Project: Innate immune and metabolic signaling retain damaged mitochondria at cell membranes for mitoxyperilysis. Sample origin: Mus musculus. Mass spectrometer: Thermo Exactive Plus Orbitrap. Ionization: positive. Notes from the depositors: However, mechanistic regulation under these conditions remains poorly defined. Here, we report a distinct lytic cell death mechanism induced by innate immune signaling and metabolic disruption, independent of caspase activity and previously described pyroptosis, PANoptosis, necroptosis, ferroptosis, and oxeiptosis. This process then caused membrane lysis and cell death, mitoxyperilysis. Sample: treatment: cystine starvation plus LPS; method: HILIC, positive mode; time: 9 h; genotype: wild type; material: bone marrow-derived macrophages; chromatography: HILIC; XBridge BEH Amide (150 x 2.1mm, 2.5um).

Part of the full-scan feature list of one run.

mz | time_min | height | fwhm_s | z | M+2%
478.7844 | 22.14 | 2.1e5 | 15 | 2 | -
205.1542 | 22.14 | 2.1e5 | 29 | - | -
491.1839 | 22.18 | 7.0e5 | 7 | - | -
469.2018 | 22.18 | 4.4e5 | 10 | 1 | -
309.1646 | 22.18 | 2.9e5 | 15 | - | -
298.2810 | 22.23 | 3.0e5 | 27 | - | -
357.2485 | 22.27 | 9.4e5 | 12 | 1 | -
128.9533 | 22.27 | 4.5e5 | 17 | - | -
142.9479 | 22.27 | 3.7e5 | 32 | - | -
274.2117 | 22.27 | 2.2e5 | 10 | - | -
164.9297 | 22.31 | 3.1e5 | 17 | - | -
183.1101 | 22.35 | 3.4e5 | 12 | - | -
72.0807 | 22.39 | 1.0e6 | 14 | - | -
369.2482 | 22.39 | 5.8e5 | 12 | - | -
580.3175 | 22.39 | 2.1e5 | 7 | - | -
118.0860 | 22.43 | 1.9e6 | 68 | - | -
189.1342 | 22.43 | 1.4e6 | 17 | 1 | -
191.0763 | 22.43 | 1.3e6 | 21 | - | -
70.0651 | 22.43 | 1.3e6 | 7 | 1 | -
204.1532 | 22.43 | 3.7e5 | 27 | - | -
357.1213 | 22.43 | 3.4e5 | 24 | 1 | -
354.1217 | 22.43 | 2.2e5 | 56 | - | -
263.1340 | 22.43 | 2.1e5 | 10 | - | -
129.1020 | 22.47 | 1.2e6 | 19 | 1 | 28
175.1432 | 22.47 | 1.0e6 | 19 | 1 | -
261.0523 | 22.47 | 6.7e5 | 21 | - | -
133.0969 | 22.47 | 6.6e5 | 24 | - | -
158.0922 | 22.51 | 1.6e6 | 24 | 1 | -
102.0912 | 22.51 | 1.6e6 | 19 | 1 | -
99.0915 | 22.51 | 1.2e6 | 19 | - | -
145.0969 | 22.51 | 8.3e5 | 17 | - | -
75.0552 | 22.51 | 7.8e5 | 12 | - | -
263.0527 | 22.51 | 4.7e5 | 17 | - | -
146.0922 | 22.51 | 4.2e5 | 29 | - | -
128.0704 | 22.51 | 3.8e5 | 34 | - | -
101.1072 | 22.51 | 3.6e5 | 14 | - | -
145.1082 | 22.51 | 3.0e5 | 26 | - | -
144.1129 | 22.51 | 2.8e5 | 19 | - | -
87.0552 | 22.51 | 2.7e5 | 22 | - | -
115.0864 | 22.51 | 2.3e5 | 41 | - | -
